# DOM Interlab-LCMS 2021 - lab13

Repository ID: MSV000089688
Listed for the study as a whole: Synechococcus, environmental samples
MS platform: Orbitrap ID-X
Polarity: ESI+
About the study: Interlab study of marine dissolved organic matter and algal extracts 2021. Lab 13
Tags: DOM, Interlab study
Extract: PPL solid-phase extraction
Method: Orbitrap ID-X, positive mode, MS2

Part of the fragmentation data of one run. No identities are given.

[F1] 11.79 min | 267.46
57.13 | 20.9% / 67.12 | 18.2% / 71.16 | 21.9% / 81.11 | 8.3% / 81.15 | 20.4% / 85.15 | 14.2% / 93.16 | 17.8% / 95.18 | 24.4% / 99.08 | 93.2% / 109.21 | 17.1% / 133.23 | 20.6% / 137.20 | 23.7% / 137.23 | 28.9% / 151.26 | 31.8% / 189.35 | 17.8% / 235.40 | 30.2% / 249.43 | 50.3% / 267.46 | 100.0%

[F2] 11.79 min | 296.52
57.13 | 4.6% / 69.14 | 5.2% / 81.15 | 5.3% / 95.18 | 5.5% / 107.19 | 4.1% / 109.21 | 7.8% / 173.55 | 5.2% / 180.32 | 29.1% / 208.41 | 3.8% / 233.85 | 1.6% / 236.44 | 100.0% / 237.44 | 4.3% / 247.41 | 5.0% / 265.44 | 7.8% / 279.51 | 7.5% / 296.52 | 20.3% / 296.59 | 8.1%

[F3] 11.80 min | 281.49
71.16 | 36.0% / 81.15 | 30.4% / 93.16 | 24.4% / 95.18 | 34.7% / 107.19 | 25.4% / 109.21 | 29.9% / 133.23 | 39.8% / 137.20 | 85.1% / 137.23 | 40.6% / 146.85 | 7.7% / 151.26 | 97.4% / 203.38 | 23.4% / 221.41 | 25.0% / 249.40 | 58.0% / 249.43 | 100.0% / 267.42 | 31.9% / 281.49 | 72.9%

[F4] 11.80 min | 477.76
95.18 | 16.8% / 107.19 | 15.4% / 133.23 | 14.3% / 153.24 | 13.7% / 173.54 | 14.7% / 173.55 | 18.7% / 205.33 | 15.6% / 411.62 | 17.9% / 427.67 | 16.4% / 429.65 | 30.3% / 443.68 | 17.9% / 445.66 | 16.0% / 446.73 | 12.8% / 461.71 | 35.4% / 477.68 | 13.2% / 477.72 | 100.0% / 477.76 | 85.5% / 477.88 | 13.2%

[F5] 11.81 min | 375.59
81.15 | 7.4% / 93.16 | 5.9% / 95.18 | 7.3% / 109.21 | 8.8% / 119.20 | 6.1% / 131.22 | 5.4% / 133.23 | 5.4% / 173.55 | 16.1% / 294.47 | 10.0% / 308.50 | 8.0% / 308.54 | 5.9% / 315.51 | 7.0% / 343.49 | 7.1% / 343.53 | 9.9% / 375.55 | 5.4% / 375.59 | 32.3% / 375.68 | 15.5% / 375.75 | 100.0%

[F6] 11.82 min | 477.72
81.15 | 16.8% / 95.18 | 13.4% / 109.17 | 14.4% / 109.21 | 19.0% / 121.22 | 13.7% / 145.24 | 13.3% / 173.55 | 37.2% / 231.37 | 11.8% / 397.59 | 12.1% / 411.62 | 11.5% / 429.65 | 31.6% / 443.68 | 17.3% / 445.66 | 19.1% / 460.73 | 11.6% / 461.71 | 23.7% / 477.69 | 12.4% / 477.72 | 100.0% / 477.76 | 96.2%

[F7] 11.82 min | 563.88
81.15 | 9.1% / 109.21 | 11.1% / 121.22 | 9.3% / 133.23 | 10.4% / 188.24 | 9.4% / 220.30 | 8.7% / 280.38 | 36.9% / 281.39 | 24.8% / 437.67 | 8.8% / 483.72 | 8.5% / 515.74 | 10.0% / 515.78 | 18.8% / 529.81 | 11.5% / 529.84 | 8.7% / 547.83 | 11.6% / 563.80 | 26.1% / 563.84 | 44.2% / 563.88 | 100.0%

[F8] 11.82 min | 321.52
93.16 | 23.5% / 107.19 | 18.9% / 109.21 | 23.7% / 123.24 | 16.5% / 131.22 | 18.8% / 139.21 | 54.9% / 149.28 | 27.5% / 163.27 | 44.3% / 167.24 | 21.6% / 243.42 | 18.4% / 247.41 | 18.6% / 261.44 | 16.4% / 271.44 | 37.2% / 289.47 | 100.0% / 303.53 | 35.3% / 321.52 | 91.5%

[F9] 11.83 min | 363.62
69.14 | 44.9% / 79.10 | 8.3% / 81.15 | 40.7% / 83.17 | 32.6% / 95.18 | 55.0% / 97.20 | 47.6% / 109.21 | 33.1% / 119.20 | 27.1% / 133.23 | 27.3% / 135.25 | 20.5% / 137.23 | 31.1% / 147.26 | 19.4% / 217.41 | 80.7% / 235.44 | 70.6% / 267.50 | 21.9% / 299.55 | 100.0% / 363.62 | 71.6% / 363.73 | 8.7%

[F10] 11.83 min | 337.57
93.16 | 3.0% / 119.20 | 21.8% / 133.23 | 11.7% / 135.21 | 3.1% / 143.23 | 3.2% / 161.26 | 16.9% / 175.29 | 3.3% / 245.43 | 14.7% / 255.43 | 4.2% / 259.43 | 3.1% / 273.46 | 100.0% / 274.46 | 13.6% / 287.45 | 11.6% / 305.48 | 4.0% / 305.51 | 18.1% / 337.53 | 7.2%

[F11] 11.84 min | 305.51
62.09 | 4.6% / 81.15 | 12.9% / 95.18 | 12.0% / 105.17 | 14.4% / 109.21 | 11.5% / 119.20 | 41.4% / 121.22 | 11.4% / 133.23 | 20.8% / 143.23 | 11.4% / 161.26 | 15.7% / 173.55 | 18.0% / 213.34 | 10.9% / 241.09 | 4.9% / 245.40 | 11.1% / 245.43 | 17.9% / 273.46 | 100.0% / 305.51 | 41.7% / 305.61 | 91.4%

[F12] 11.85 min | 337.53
105.17 | 4.3% / 119.20 | 21.3% / 123.20 | 4.4% / 133.23 | 10.9% / 161.26 | 16.5% / 173.54 | 5.0% / 245.43 | 13.7% / 255.43 | 4.4% / 259.43 | 5.0% / 273.46 | 100.0% / 274.46 | 9.5% / 287.45 | 20.3% / 305.48 | 8.0% / 305.51 | 21.9% / 337.53 | 9.1% / 337.57 | 5.5%

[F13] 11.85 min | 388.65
95.18 | 6.6% / 109.21 | 4.8% / 123.20 | 4.8% / 247.41 | 18.7% / 261.44 | 11.9% / 265.44 | 7.1% / 279.47 | 32.4% / 280.48 | 6.0% / 289.47 | 100.0% / 290.47 | 18.9% / 307.50 | 17.6% / 321.52 | 54.9% / 322.53 | 11.8% / 339.55 | 13.2% / 353.58 | 8.5% / 357.58 | 6.0% / 388.71 | 5.6% / 388.74 | 13.1%

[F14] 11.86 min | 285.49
69.14 | 63.2% / 81.15 | 34.1% / 93.16 | 27.7% / 95.18 | 42.5% / 97.20 | 32.3% / 109.21 | 43.4% / 133.23 | 41.7% / 137.23 | 34.5% / 151.26 | 27.1% / 189.35 | 67.1% / 203.38 | 27.2% / 207.38 | 45.3% / 221.41 | 47.9% / 235.40 | 76.6% / 253.43 | 52.9% / 271.46 | 100.0%

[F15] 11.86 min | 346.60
81.15 | 20.3% / 95.18 | 22.9% / 109.21 | 19.8% / 121.22 | 15.0% / 135.25 | 16.3% / 139.21 | 9.9% / 201.36 | 54.9% / 203.38 | 9.7% / 219.39 | 60.7% / 221.41 | 11.2% / 247.41 | 11.2% / 251.45 | 100.0% / 252.45 | 14.0% / 253.47 | 10.3% / 265.44 | 17.7% / 297.50 | 22.0% / 346.69 | 4.4%

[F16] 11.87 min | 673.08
81.15 | 4.7% / 83.17 | 5.4% / 85.11 | 7.0% / 91.13 | 5.4% / 95.18 | 7.5% / 109.21 | 4.9% / 123.24 | 3.9% / 127.16 | 3.6% / 145.19 | 7.8% / 163.22 | 8.2% / 173.55 | 5.0% / 239.47 | 22.9% / 240.48 | 3.7% / 257.50 | 3.7% / 313.58 | 100.0% / 314.59 | 22.5% / 331.61 | 54.9% / 332.62 | 12.4%

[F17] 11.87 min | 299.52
69.14 | 50.0% / 81.15 | 32.6% / 95.18 | 49.8% / 97.20 | 20.7% / 99.18 | 30.1% / 107.19 | 22.8% / 109.21 | 31.8% / 111.23 | 23.2% / 133.23 | 19.6% / 137.23 | 25.3% / 151.26 | 33.6% / 203.38 | 48.8% / 221.41 | 91.4% / 249.43 | 100.0% / 267.46 | 65.9% / 285.49 | 22.4%

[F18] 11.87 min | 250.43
67.12 | 2.5% / 81.15 | 4.5% / 93.16 | 3.5% / 95.18 | 4.2% / 120.20 | 2.2% / 131.22 | 3.5% / 134.23 | 3.5% / 148.26 | 3.8% / 173.54 | 5.9% / 190.35 | 10.2% / 208.38 | 100.0% / 209.36 | 7.1% / 236.40 | 15.8% / 250.39 | 2.6% / 250.43 | 62.6% / 250.47 | 2.2%

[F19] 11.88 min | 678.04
81.36 | 7.4% / 95.18 | 8.3% / 107.19 | 8.9% / 109.21 | 7.0% / 121.22 | 6.9% / 123.20 | 7.9% / 135.21 | 8.9% / 157.26 | 8.1% / 165.25 | 6.7% / 173.54 | 12.6% / 181.27 | 7.8% / 205.33 | 8.0% / 483.94 | 11.4% / 515.83 | 8.9% / 611.89 | 6.8% / 629.92 | 6.8% / 645.96 | 7.4% / 678.04 | 100.0%

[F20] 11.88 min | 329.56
67.12 | 21.3% / 81.15 | 44.1% / 95.18 | 55.5% / 107.19 | 15.0% / 109.21 | 43.9% / 121.22 | 27.7% / 123.24 | 16.3% / 135.25 | 28.0% / 137.23 | 13.3% / 139.21 | 12.9% / 145.24 | 12.3% / 201.36 | 57.8% / 219.39 | 59.5% / 247.41 | 13.2% / 251.45 | 100.0% / 281.49 | 13.6%

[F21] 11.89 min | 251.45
55.07 | 12.1% / 59.11 | 38.2% / 67.12 | 84.9% / 81.15 | 87.5% / 83.13 | 39.6% / 93.16 | 37.0% / 95.18 | 100.0% / 99.08 | 16.6% / 107.19 | 44.1% / 109.21 | 59.4% / 111.15 | 75.8% / 121.22 | 47.8% / 135.25 | 27.5% / 195.37 | 27.4% / 201.36 | 33.5% / 219.39 | 30.7% / 251.41 | 48.2% / 251.45 | 53.7%

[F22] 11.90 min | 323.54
67.12 | 19.9% / 81.15 | 24.5% / 83.17 | 16.0% / 85.15 | 36.4% / 93.16 | 17.9% / 95.18 | 17.0% / 97.20 | 38.4% / 107.19 | 27.5% / 121.22 | 20.4% / 125.22 | 55.0% / 173.30 | 17.0% / 189.30 | 28.3% / 191.33 | 23.2% / 203.33 | 31.7% / 275.47 | 100.0% / 293.50 | 29.8%

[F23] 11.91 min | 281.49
57.13 | 19.1% / 69.14 | 13.5% / 81.11 | 6.7% / 81.15 | 16.8% / 85.19 | 21.7% / 95.18 | 20.7% / 113.21 | 20.2% / 119.20 | 17.7% / 133.23 | 15.7% / 137.23 | 26.7% / 151.26 | 16.9% / 165.29 | 56.9% / 173.54 | 13.2% / 203.38 | 16.0% / 221.41 | 32.6% / 249.43 | 100.0% / 281.49 | 36.5%

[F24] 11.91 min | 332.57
81.15 | 4.0% / 85.11 | 1.6% / 95.18 | 5.0% / 109.21 | 2.9% / 111.15 | 13.9% / 121.22 | 4.0% / 177.34 | 5.0% / 187.33 | 3.8% / 195.37 | 25.1% / 205.36 | 3.4% / 223.39 | 12.6% / 233.38 | 2.8% / 251.41 | 21.4% / 269.44 | 100.0% / 270.45 | 13.0% / 283.47 | 20.5% / 314.60 | 3.0% / 332.66 | 3.9%

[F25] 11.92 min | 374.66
63.09 | 16.0% / 69.14 | 75.9% / 71.16 | 44.6% / 81.15 | 84.3% / 83.17 | 84.1% / 95.18 | 100.0% / 97.20 | 75.6% / 107.19 | 36.2% / 109.21 | 74.1% / 121.22 | 38.1% / 123.24 | 50.6% / 133.23 | 40.9% / 147.26 | 36.3% / 161.29 | 43.9% / 245.47 | 69.3% / 263.50 | 87.7% / 299.55 | 59.0%

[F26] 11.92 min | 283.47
57.13 | 41.3% / 67.12 | 27.4% / 81.15 | 42.0% / 85.11 | 8.8% / 93.16 | 28.1% / 95.18 | 45.9% / 107.19 | 36.5% / 109.21 | 35.3% / 111.15 | 67.4% / 121.22 | 29.2% / 135.25 | 21.5% / 195.29 | 60.8% / 195.37 | 67.1% / 223.39 | 37.2% / 242.39 | 28.2% / 251.41 | 100.0% / 269.44 | 80.6%

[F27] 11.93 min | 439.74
81.15 | 17.3% / 89.15 | 17.0% / 93.16 | 16.8% / 95.14 | 40.2% / 107.19 | 15.3% / 109.17 | 16.1% / 109.21 | 100.0% / 121.22 | 15.6% / 137.20 | 22.9% / 141.23 | 23.6% / 159.27 | 16.7% / 169.25 | 48.0% / 173.54 | 17.4% / 193.35 | 22.7% / 363.58 | 47.4% / 391.60 | 15.7% / 421.71 | 10.5% / 423.66 | 15.8%

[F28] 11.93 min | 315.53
67.12 | 14.0% / 81.15 | 25.0% / 95.18 | 30.6% / 109.21 | 19.2% / 111.15 | 29.5% / 121.22 | 16.9% / 135.25 | 14.8% / 195.37 | 43.8% / 221.41 | 30.8% / 223.39 | 25.4% / 249.43 | 36.8% / 251.41 | 79.4% / 267.46 | 24.9% / 269.44 | 100.0% / 281.49 | 15.2% / 315.51 | 18.8%

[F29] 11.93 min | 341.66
63.09 | 12.3% / 67.12 | 9.8% / 69.14 | 100.0% / 71.16 | 55.3% / 81.15 | 15.3% / 83.17 | 83.2% / 85.15 | 9.7% / 85.19 | 38.6% / 95.18 | 12.0% / 97.20 | 78.5% / 111.23 | 62.8% / 125.26 | 23.3% / 189.30 | 9.2% / 203.33 | 7.8% / 275.47 | 23.5% / 293.50 | 12.3% / 307.53 | 13.9%

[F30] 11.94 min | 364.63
69.14 | 7.8% / 81.15 | 7.9% / 83.17 | 8.2% / 95.18 | 8.3% / 97.20 | 12.9% / 107.19 | 6.0% / 109.21 | 6.8% / 121.22 | 5.6% / 125.22 | 10.9% / 218.41 | 7.6% / 229.37 | 100.0% / 230.37 | 9.5% / 236.44 | 7.4% / 259.41 | 10.4% / 300.56 | 12.4% / 364.62 | 14.6% / 364.68 | 3.1%

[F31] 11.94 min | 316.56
81.15 | 2.8% / 85.19 | 2.9% / 93.16 | 3.2% / 95.18 | 2.7% / 109.21 | 2.5% / 113.21 | 4.9% / 119.20 | 2.3% / 141.23 | 3.0% / 169.29 | 3.7% / 203.38 | 5.1% / 221.41 | 13.1% / 249.43 | 19.3% / 267.46 | 12.4% / 281.49 | 6.5% / 285.49 | 2.6% / 316.61 | 100.0%

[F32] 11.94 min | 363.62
67.12 | 8.7% / 69.14 | 15.7% / 81.15 | 12.9% / 83.17 | 8.8% / 95.18 | 14.6% / 97.20 | 21.8% / 109.21 | 13.3% / 125.22 | 11.0% / 217.41 | 12.2% / 218.41 | 16.5% / 229.37 | 100.0% / 230.37 | 9.1% / 235.44 | 9.5% / 236.44 | 18.2% / 259.41 | 8.7% / 300.56 | 25.7%

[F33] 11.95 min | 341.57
63.09 | 13.9% / 67.12 | 5.0% / 69.14 | 100.0% / 71.16 | 64.2% / 81.15 | 10.6% / 83.17 | 90.0% / 85.19 | 41.6% / 95.18 | 6.0% / 97.20 | 87.7% / 109.21 | 3.9% / 111.23 | 82.9% / 125.26 | 26.2% / 139.29 | 4.8% / 173.54 | 5.1% / 275.47 | 9.4% / 291.48 | 4.0% / 301.37 | 1.5% / 307.53 | 5.2%

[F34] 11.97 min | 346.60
67.12 | 16.2% / 69.14 | 16.7% / 81.15 | 23.4% / 83.17 | 16.5% / 95.18 | 27.4% / 109.21 | 15.7% / 121.22 | 20.6% / 135.25 | 22.2% / 201.36 | 43.1% / 219.39 | 45.3% / 221.41 | 16.5% / 247.41 | 16.4% / 251.45 | 100.0% / 265.44 | 28.1% / 283.47 | 25.0% / 297.50 | 28.9% / 346.69 | 8.2%

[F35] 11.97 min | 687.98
89.15 | 12.6% / 95.18 | 6.4% / 121.22 | 7.2% / 133.22 | 8.6% / 173.54 | 8.7% / 227.43 | 7.9% / 498.88 | 8.0% / 499.73 | 10.8% / 514.77 | 6.4% / 569.84 | 15.8% / 570.84 | 9.1% / 613.87 | 59.7% / 614.88 | 31.0% / 628.91 | 17.6% / 655.93 | 12.6% / 656.93 | 12.2% / 687.99 | 100.0% / 688.05 | 25.9%

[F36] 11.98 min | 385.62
95.18 | 13.5% / 121.22 | 9.1% / 139.18 | 6.5% / 173.54 | 10.9% / 275.47 | 10.7% / 291.52 | 22.1% / 301.51 | 10.5% / 303.50 | 19.8% / 305.48 | 10.8% / 319.54 | 26.8% / 321.56 | 55.2% / 324.65 | 9.8% / 335.55 | 9.0% / 337.54 | 11.0% / 337.57 | 11.9% / 385.58 | 17.5% / 385.62 | 100.0% / 385.75 | 15.5%

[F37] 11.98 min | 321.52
81.15 | 12.4% / 93.16 | 13.4% / 95.18 | 17.3% / 107.19 | 11.2% / 119.20 | 15.2% / 121.22 | 12.6% / 133.23 | 11.8% / 247.41 | 11.6% / 261.44 | 24.7% / 271.44 | 23.1% / 280.37 | 12.4% / 289.47 | 46.8% / 303.50 | 12.7% / 303.53 | 13.0% / 321.52 | 100.0% / 321.56 | 15.9%

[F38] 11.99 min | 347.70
69.13 | 12.7% / 69.14 | 100.0% / 71.16 | 59.2% / 81.15 | 11.4% / 83.17 | 90.2% / 85.19 | 37.8% / 95.18 | 9.7% / 97.20 | 80.7% / 109.21 | 6.5% / 111.23 | 73.7% / 115.15 | 3.1% / 125.26 | 24.4% / 173.54 | 9.7% / 252.45 | 7.5% / 299.48 | 8.0% / 315.51 | 8.2% / 347.56 | 24.8% / 347.69 | 5.0%

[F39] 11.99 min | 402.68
81.15 | 10.2% / 95.18 | 10.4% / 109.21 | 8.2% / 261.44 | 8.4% / 271.44 | 9.8% / 275.47 | 31.3% / 289.47 | 8.6% / 293.50 | 39.3% / 303.50 | 100.0% / 304.50 | 21.7% / 307.53 | 8.6% / 321.52 | 84.8% / 322.53 | 18.8% / 335.55 | 42.0% / 336.56 | 9.3% / 353.58 | 26.5% / 402.74 | 7.1% / 402.77 | 5.1%

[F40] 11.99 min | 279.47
69.14 | 2.8% / 119.20 | 3.2% / 131.22 | 3.7% / 133.23 | 2.5% / 145.25 | 20.8% / 159.27 | 19.0% / 163.27 | 3.5% / 173.30 | 2.6% / 191.30 | 14.6% / 201.25 | 3.6% / 201.36 | 22.2% / 205.33 | 6.7% / 219.27 | 12.2% / 219.39 | 7.7% / 247.41 | 100.0% / 248.42 | 3.6% / 279.37 | 26.7% / 279.47 | 5.7%

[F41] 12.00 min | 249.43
67.12 | 16.6% / 81.15 | 22.9% / 93.16 | 16.5% / 95.18 | 25.4% / 107.19 | 18.4% / 109.21 | 22.7% / 121.22 | 16.8% / 133.23 | 17.5% / 147.26 | 19.6% / 151.26 | 23.8% / 165.29 | 14.3% / 203.38 | 27.9% / 213.38 | 24.5% / 221.41 | 32.5% / 231.40 | 22.0% / 249.43 | 100.0%

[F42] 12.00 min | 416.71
81.15 | 11.3% / 95.18 | 15.0% / 109.21 | 11.4% / 135.25 | 12.6% / 136.25 | 13.1% / 207.34 | 11.0% / 289.50 | 43.9% / 299.50 | 12.0% / 317.53 | 68.5% / 318.53 | 12.1% / 335.52 | 11.0% / 335.55 | 100.0% / 336.56 | 15.2% / 349.58 | 46.8% / 350.59 | 9.8% / 367.61 | 48.9% / 416.77 | 11.0% / 416.80 | 95.7%

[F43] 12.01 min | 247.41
119.20 | 17.4% / 121.22 | 8.2% / 131.22 | 17.4% / 133.23 | 9.1% / 145.25 | 77.5% / 146.85 | 5.0% / 146.85 | 5.2% / 159.27 | 54.3% / 163.27 | 8.6% / 173.30 | 11.1% / 173.54 | 10.1% / 191.30 | 30.1% / 201.36 | 53.6% / 205.33 | 15.0% / 219.39 | 14.7% / 247.38 | 10.0% / 247.41 | 100.0% / 247.49 | 18.5%

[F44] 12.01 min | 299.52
69.14 | 6.9% / 81.15 | 7.1% / 95.18 | 9.6% / 119.20 | 6.5% / 133.23 | 8.1% / 137.23 | 7.7% / 139.21 | 6.6% / 147.26 | 8.1% / 151.26 | 6.6% / 203.38 | 15.0% / 221.41 | 17.7% / 231.40 | 12.0% / 249.43 | 100.0% / 267.46 | 32.0% / 281.49 | 6.7% / 285.49 | 9.2%

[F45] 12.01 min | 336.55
95.18 | 35.0% / 113.21 | 37.9% / 139.15 | 13.4% / 197.25 | 9.0% / 227.40 | 13.6% / 241.43 | 12.2% / 245.43 | 10.2% / 258.44 | 14.7% / 260.46 | 9.7% / 276.47 | 22.9% / 286.46 | 28.0% / 287.49 | 31.4% / 301.51 | 14.8% / 304.49 | 88.8% / 305.50 | 13.0% / 305.51 | 12.5% / 319.54 | 10.0% / 336.55 | 100.0%

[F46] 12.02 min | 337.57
95.18 | 87.3% / 107.19 | 15.8% / 113.21 | 100.0% / 121.22 | 18.5% / 139.15 | 27.1% / 141.23 | 15.1% / 195.33 | 23.6% / 197.25 | 13.2% / 227.40 | 33.3% / 241.43 | 24.5% / 245.43 | 20.8% / 269.46 | 17.2% / 287.49 | 64.3% / 301.51 | 24.3% / 305.50 | 19.7% / 305.51 | 24.3% / 319.54 | 20.5% / 337.55 | 25.7%

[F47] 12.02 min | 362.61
69.14 | 47.1% / 79.10 | 9.6% / 81.15 | 31.9% / 83.17 | 50.7% / 95.18 | 43.2% / 97.20 | 50.3% / 109.21 | 25.9% / 111.19 | 40.2% / 125.22 | 38.7% / 133.23 | 22.3% / 143.21 | 23.2% / 189.30 | 100.0% / 203.33 | 67.9% / 217.41 | 83.5% / 235.44 | 81.3% / 267.50 | 35.4% / 299.55 | 82.6%

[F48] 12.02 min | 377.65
67.12 | 23.8% / 69.14 | 55.8% / 71.16 | 31.8% / 81.15 | 61.3% / 83.17 | 48.9% / 95.18 | 62.6% / 97.20 | 56.0% / 109.21 | 37.5% / 121.22 | 28.8% / 123.24 | 30.4% / 133.23 | 32.0% / 245.47 | 72.6% / 263.50 | 79.3% / 299.55 | 38.3% / 377.60 | 30.3% / 377.65 | 100.0% / 377.67 | 9.0% / 377.79 | 9.5%

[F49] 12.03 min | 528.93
71.16 | 22.9% / 73.14 | 8.0% / 85.19 | 28.3% / 87.13 | 7.9% / 89.15 | 100.0% / 95.18 | 9.1% / 133.22 | 81.4% / 177.29 | 28.8% / 229.44 | 13.3% / 254.39 | 8.8% / 273.51 | 12.3% / 371.60 | 13.5% / 479.74 | 11.7% / 511.89 | 58.0% / 512.90 | 22.3% / 528.79 | 11.3% / 528.82 | 15.9% / 528.93 | 34.8%

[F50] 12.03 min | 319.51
105.17 | 8.4% / 107.19 | 7.4% / 119.20 | 6.9% / 133.20 | 11.5% / 145.25 | 8.2% / 147.19 | 2.6% / 161.22 | 30.1% / 171.29 | 6.9% / 213.38 | 10.9% / 219.27 | 7.3% / 231.37 | 19.6% / 231.40 | 8.6% / 259.43 | 26.4% / 279.37 | 28.9% / 287.45 | 100.0% / 288.45 | 10.9% / 319.51 | 11.8% / 319.54 | 7.0%

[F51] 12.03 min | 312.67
60.14 | 5.6% / 67.12 | 2.6% / 81.15 | 2.6% / 95.18 | 3.8% / 107.19 | 2.8% / 121.22 | 3.1% / 135.25 | 2.9% / 147.26 | 3.2% / 161.29 | 3.1% / 217.41 | 3.4% / 227.40 | 2.8% / 235.44 | 4.9% / 245.43 | 8.0% / 263.46 | 37.3% / 281.49 | 6.2% / 295.52 | 6.2% / 312.67 | 100.0%

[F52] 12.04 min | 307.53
67.12 | 34.3% / 81.15 | 45.5% / 93.16 | 44.2% / 95.18 | 46.9% / 105.17 | 37.0% / 107.19 | 59.2% / 119.20 | 52.8% / 121.22 | 34.7% / 123.20 | 40.0% / 145.24 | 32.7% / 147.26 | 35.3% / 151.25 | 38.4% / 159.27 | 39.5% / 275.44 | 38.5% / 275.47 | 100.0% / 307.53 | 78.4%

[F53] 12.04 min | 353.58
95.18 | 59.8% / 119.20 | 24.3% / 121.22 | 30.7% / 131.22 | 26.5% / 149.24 | 59.6% / 175.25 | 18.4% / 181.30 | 22.7% / 225.39 | 19.4% / 243.42 | 40.4% / 259.43 | 76.5% / 271.44 | 42.1% / 275.47 | 100.0% / 289.47 | 26.2% / 303.50 | 49.0% / 305.48 | 18.4% / 321.52 | 25.1%

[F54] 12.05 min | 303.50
95.18 | 23.6% / 107.19 | 21.4% / 135.21 | 21.1% / 149.24 | 19.5% / 157.26 | 20.7% / 159.24 | 30.1% / 161.26 | 100.0% / 173.27 | 66.2% / 175.29 | 22.9% / 187.30 | 25.0% / 225.39 | 34.2% / 243.42 | 34.6% / 253.41 | 47.3% / 271.44 | 92.0% / 303.50 | 83.5% / 303.53 | 31.1%

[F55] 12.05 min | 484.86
71.16 | 21.4% / 85.19 | 29.2% / 89.15 | 100.0% / 130.21 | 9.7% / 133.22 | 63.0% / 173.54 | 10.9% / 177.29 | 18.7% / 229.44 | 15.0% / 283.46 | 7.6% / 327.53 | 18.3% / 403.61 | 9.4% / 435.67 | 9.1% / 467.82 | 61.5% / 468.83 | 22.4% / 484.72 | 7.3% / 484.75 | 9.0% / 484.86 | 17.2% / 484.90 | 12.6%

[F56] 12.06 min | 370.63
81.15 | 23.2% / 95.18 | 72.4% / 109.21 | 29.7% / 133.23 | 25.0% / 225.39 | 24.7% / 243.42 | 46.9% / 253.41 | 30.0% / 261.44 | 29.3% / 271.44 | 59.4% / 275.47 | 100.0% / 289.47 | 37.3% / 303.50 | 81.6% / 304.50 | 24.8% / 321.52 | 62.5% / 325.65 | 13.7% / 353.58 | 24.8% / 370.60 | 29.7% / 370.75 | 13.3%

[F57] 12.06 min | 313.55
69.14 | 11.3% / 81.15 | 11.8% / 93.16 | 9.3% / 95.18 | 14.7% / 109.21 | 12.6% / 133.23 | 13.3% / 161.29 | 12.0% / 217.41 | 15.9% / 227.40 | 9.5% / 235.44 | 17.3% / 245.43 | 25.1% / 263.46 | 100.0% / 281.49 | 31.6% / 295.52 | 17.0% / 313.49 | 9.8% / 313.55 | 17.3% / 313.68 | 51.5%

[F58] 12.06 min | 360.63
81.15 | 30.4% / 83.17 | 23.6% / 95.18 | 26.8% / 97.20 | 16.8% / 109.21 | 79.2% / 123.24 | 60.2% / 125.22 | 17.9% / 133.23 | 22.6% / 173.29 | 21.1% / 187.32 | 100.0% / 201.35 | 31.5% / 203.33 | 15.9% / 265.48 | 35.2% / 293.50 | 16.2% / 311.53 | 63.6% / 343.59 | 17.1% / 360.72 | 17.7%

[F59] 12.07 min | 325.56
69.14 | 36.5% / 81.15 | 63.8% / 83.17 | 31.7% / 93.16 | 37.8% / 95.18 | 63.9% / 107.19 | 33.4% / 109.21 | 61.9% / 119.20 | 35.5% / 121.22 | 35.2% / 123.20 | 42.5% / 155.26 | 33.4% / 173.54 | 33.9% / 257.45 | 35.0% / 275.47 | 100.0% / 293.50 | 98.2% / 307.53 | 41.6%

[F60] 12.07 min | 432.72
95.18 | 27.7% / 109.21 | 30.6% / 121.22 | 28.8% / 163.27 | 39.3% / 167.27 | 34.6% / 181.30 | 46.3% / 191.30 | 60.2% / 209.32 | 55.2% / 225.33 | 29.4% / 227.35 | 100.0% / 241.38 | 91.4% / 273.46 | 29.1% / 291.48 | 33.0% / 319.51 | 35.8% / 351.56 | 57.8% / 383.62 | 62.6% / 432.67 | 25.8% / 432.81 | 34.4%
